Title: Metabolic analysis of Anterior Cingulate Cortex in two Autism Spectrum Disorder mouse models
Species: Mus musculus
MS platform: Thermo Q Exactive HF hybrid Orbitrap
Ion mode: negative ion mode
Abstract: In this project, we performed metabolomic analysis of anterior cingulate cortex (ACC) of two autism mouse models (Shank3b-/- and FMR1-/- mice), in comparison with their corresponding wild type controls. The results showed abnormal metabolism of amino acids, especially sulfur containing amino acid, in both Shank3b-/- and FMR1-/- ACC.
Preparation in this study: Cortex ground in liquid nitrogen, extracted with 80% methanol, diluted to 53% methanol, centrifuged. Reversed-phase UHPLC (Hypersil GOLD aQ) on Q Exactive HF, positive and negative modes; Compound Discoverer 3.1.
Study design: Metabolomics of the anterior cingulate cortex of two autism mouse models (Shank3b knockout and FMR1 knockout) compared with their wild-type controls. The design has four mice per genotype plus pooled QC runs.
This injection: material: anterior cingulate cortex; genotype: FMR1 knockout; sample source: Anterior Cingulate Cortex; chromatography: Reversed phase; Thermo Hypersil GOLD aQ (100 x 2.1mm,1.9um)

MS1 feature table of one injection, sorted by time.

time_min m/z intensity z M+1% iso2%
1.70 234.9885 1.3e5 - - -
1.71 346.0565 5.0e5 1 12 -
1.71 263.9852 1.3e5 - - -
1.71 234.9622 1.1e5 - - -
1.72 210.0081 2.3e5 - - -
1.73 326.0006 1.6e5 - - -
1.73 212.9110 1.1e5 - - -
1.74 325.0043 8.7e5 - - -
1.74 324.0065 3.9e5 - - -
1.74 264.9829 1.9e5 - - -
1.74 235.9881 2.3e5 - - -
1.74 234.9082 1.4e5 - - -
1.74 310.9884 1.2e5 - - -
1.75 236.0393 2.7e5 - - -
1.75 235.0411 1.6e5 - - -
1.75 116.9251 1.1e5 - - -
1.76 222.1352 6.1e5 - - -
1.77 235.9082 2.6e5 - - -
1.78 283.0691 1.9e5 - - -
1.78 236.0432 1.7e5 - - -
1.78 234.9109 1.6e5 - - -
1.78 235.0449 1.1e5 - - -
1.79 290.0437 1.6e5 - - -
1.79 339.0741 1.0e5 - - -
1.80 203.9465 1.0e5 - - -
1.81 378.0985 1.2e5 - - -
1.81 359.0175 1.0e5 - - -
1.82 116.9528 2.2e5 - - -
1.83 234.9898 1.4e5 - - -
1.83 278.0443 1.3e5 - - -
1.83 135.0587 1.3e5 - - -
1.84 218.0230 1.6e5 - - -
1.85 180.1125 1.1e5 - - -
1.85 343.0112 9.5e4 - - -
1.86 437.0753 1.0e5 - - -
1.87 469.1016 2.4e5 1 20 -
1.88 357.0269 6.5e5 - - -
1.88 262.0702 1.7e5 - - -
1.88 243.0821 1.2e5 - - -
1.88 135.0572 1.4e5 - - -
1.88 297.0055 1.1e5 - - -
1.88 135.0447 9.5e4 - - -
1.89 217.0348 3.1e5 - - -
1.89 282.2526 1.7e5 - - -
1.89 349.9475 1.2e5 - - -
1.89 356.0293 3.6e5 - - -
1.89 163.0405 2.5e5 - - -
1.89 233.0088 1.4e5 - - -
1.89 358.0236 1.1e5 - - -
1.90 119.0506 5.4e5 - - -
1.90 235.9563 1.4e5 - - -
1.90 151.0404 9.6e4 - - -
1.91 135.0610 6.3e5 - - -
1.91 151.0616 2.6e5 - - -
1.91 433.0446 2.0e5 - - -
1.91 333.9736 1.8e5 - - -
1.91 240.8713 1.3e5 - - -
1.91 373.0232 9.4e4 - - -
1.92 181.0704 9.0e5 - - -
1.92 365.9434 9.4e4 - - -
1.93 309.0263 2.1e5 - - -
1.93 354.0617 1.1e5 - - -
1.93 135.0245 2.2e5 - - -
1.93 251.9527 1.7e5 - - -
1.93 296.0080 1.3e5 - - -
1.93 446.9411 1.0e5 - - -
1.93 332.9756 9.3e4 - - -
1.94 207.9805 2.8e5 - - -
1.94 135.0225 1.7e5 - - -
1.94 338.0878 1.3e5 - - -
1.94 193.9636 1.2e5 - - -
1.94 432.0469 9.8e4 - - -
1.94 227.9261 9.4e4 - - -
1.95 143.0718 2.7e5 - - -
1.95 372.0254 9.8e4 - - -
1.95 136.0288 8.5e5 - - -
1.95 310.9940 4.7e5 - - -
1.95 293.0525 3.3e5 - - -
1.95 235.9564 2.0e5 - - -
1.95 309.0474 1.9e5 - - -
1.95 208.9782 1.0e5 - - -
1.96 237.9169 3.4e5 - - -
1.96 206.9826 2.7e5 - - -
1.96 252.9737 2.3e5 - - -
1.96 223.9490 1.9e5 - - -
1.96 388.0091 1.8e5 - - -
1.96 387.0113 1.8e5 - - -
1.96 427.9327 2.5e5 - - -
1.96 409.9907 1.0e5 - - -
1.97 311.9916 5.9e5 - - -
1.97 152.0239 3.6e5 1 9 -
1.97 487.9540 1.9e5 - - -
1.97 235.9127 1.1e5 - - -
1.97 134.0240 1.0e5 - - -
1.97 173.0823 1.0e5 - - -
1.97 239.9133 2.8e5 - - -
1.97 116.9525 2.5e5 - - -
1.97 133.0160 2.2e5 - - -
1.97 232.9628 1.4e5 - - -
1.97 325.0212 1.1e5 - - -
1.98 326.9894 1.1e6 - - -
1.98 328.9834 3.9e5 - - -
1.98 312.9883 2.0e5 - - -
1.98 224.9470 1.9e5 - - -
1.98 217.0222 1.4e5 - - -
1.98 488.9518 1.2e5 - - -
1.98 428.9304 2.8e5 - - -
1.98 404.0041 2.7e5 - - -
1.98 343.9825 1.9e5 - - -
1.98 236.0435 1.3e5 - - -
1.98 426.9347 1.2e5 - - -
1.98 445.9430 9.5e4 - - -
1.99 236.9570 9.8e4 - - -
1.99 254.9656 2.1e5 - - -
1.99 403.0064 1.6e5 - - -
1.99 151.0400 9.5e4 - - -
2.00 135.0027 7.9e5 - - -
2.00 150.9924 3.8e5 - - -
2.00 116.9056 2.4e5 - - -
2.00 153.0308 1.2e5 - - -
2.01 151.0208 1.7e5 - - -
2.01 248.9572 1.3e5 - - -
2.01 483.1174 1.2e5 - - -
2.01 205.0357 1.1e5 - - -
2.01 121.0299 7.4e5 - - -
2.01 151.0592 3.1e5 - - -
2.01 237.9550 1.0e5 - - -
2.02 150.0188 2.1e5 - - -
2.02 267.9652 1.3e5 - - -
2.02 429.9283 1.1e5 - - -
2.03 379.1016 1.3e5 - - -
2.03 419.9990 9.4e4 - - -
2.03 117.0561 3.3e5 - - -
2.06 116.9512 2.4e5 - - -
2.06 150.9946 1.6e5 - - -
2.06 234.9898 1.2e5 - - -
2.07 235.9116 2.3e5 - - -
2.07 235.9880 2.0e5 - - -
2.07 234.9143 1.4e5 - - -
2.09 116.9067 2.2e5 - - -
2.11 135.0612 1.7e5 - - -
2.11 116.9523 2.5e5 - - -
2.11 236.0432 2.0e5 - - -
2.11 130.0622 1.4e5 - - -
2.11 235.0449 1.2e5 - - -
2.11 373.9183 1.1e5 - - -
2.12 235.9058 2.3e5 1 21 -
2.12 374.1576 9.5e4 - - -
2.13 116.9228 3.9e5 - - -
2.13 342.9882 3.4e5 - - -
2.13 375.0144 2.0e5 - - -
2.13 289.0683 1.6e5 - - -
2.14 303.0842 3.0e5 - - -
2.14 359.0038 2.6e5 - - -
2.14 110.0251 1.8e5 - - -
2.14 306.0587 5.4e5 - - -
2.14 235.9083 2.8e5 - - -
2.14 368.9845 1.6e5 - - -
2.14 378.1211 1.3e5 - - -
2.15 279.0395 5.0e5 1 14 32
2.15 200.0568 1.6e5 - - -
2.15 112.0520 6.1e5 - - -
2.16 116.9056 2.6e5 - - -
2.16 235.9868 1.9e5 - - -
2.16 234.9097 1.7e5 - - -
2.16 245.0672 1.0e5 - - -
2.16 360.0014 2.9e5 - - -
2.16 386.9952 2.6e5 - - -
2.17 360.9985 2.9e5 - - -
2.17 116.9511 2.6e5 - - -
2.18 181.0511 2.8e5 - - -
2.19 235.9057 2.4e5 - - -
2.19 211.9291 1.5e5 - - -
2.20 191.9843 7.6e5 - - -
2.20 371.9205 6.1e5 - - -
2.21 235.0410 1.8e5 - - -
2.21 220.9607 4.8e5 - - -
2.22 235.9115 2.5e5 - - -
2.22 234.9142 1.5e5 - - -
2.22 234.9899 1.3e5 - - -
2.23 236.0427 2.2e5 - - -
2.23 235.0443 1.4e5 - - -
2.24 413.9319 1.9e5 - - -
2.24 122.0252 4.1e5 - - -
2.24 269.2492 2.3e5 - - -
2.24 222.9560 1.9e5 - - -
2.24 346.0566 1.1e5 - - -
2.27 116.9215 4.9e5 - - -
2.28 124.0408 2.8e5 - - -
2.28 236.0358 1.8e5 - - -
2.28 235.0377 1.1e5 - - -
2.29 116.9523 2.6e5 - - -
2.29 228.0649 1.2e5 - - -
2.29 308.0442 5.4e5 1 13 17
2.29 272.0996 1.4e5 - - -
2.29 388.0532 1.3e5 - - -
2.29 258.9585 1.3e5 - - -
2.29 283.0034 1.2e5 - - -
2.30 293.0322 4.3e5 - - -
2.30 212.0909 4.1e5 1 9 -
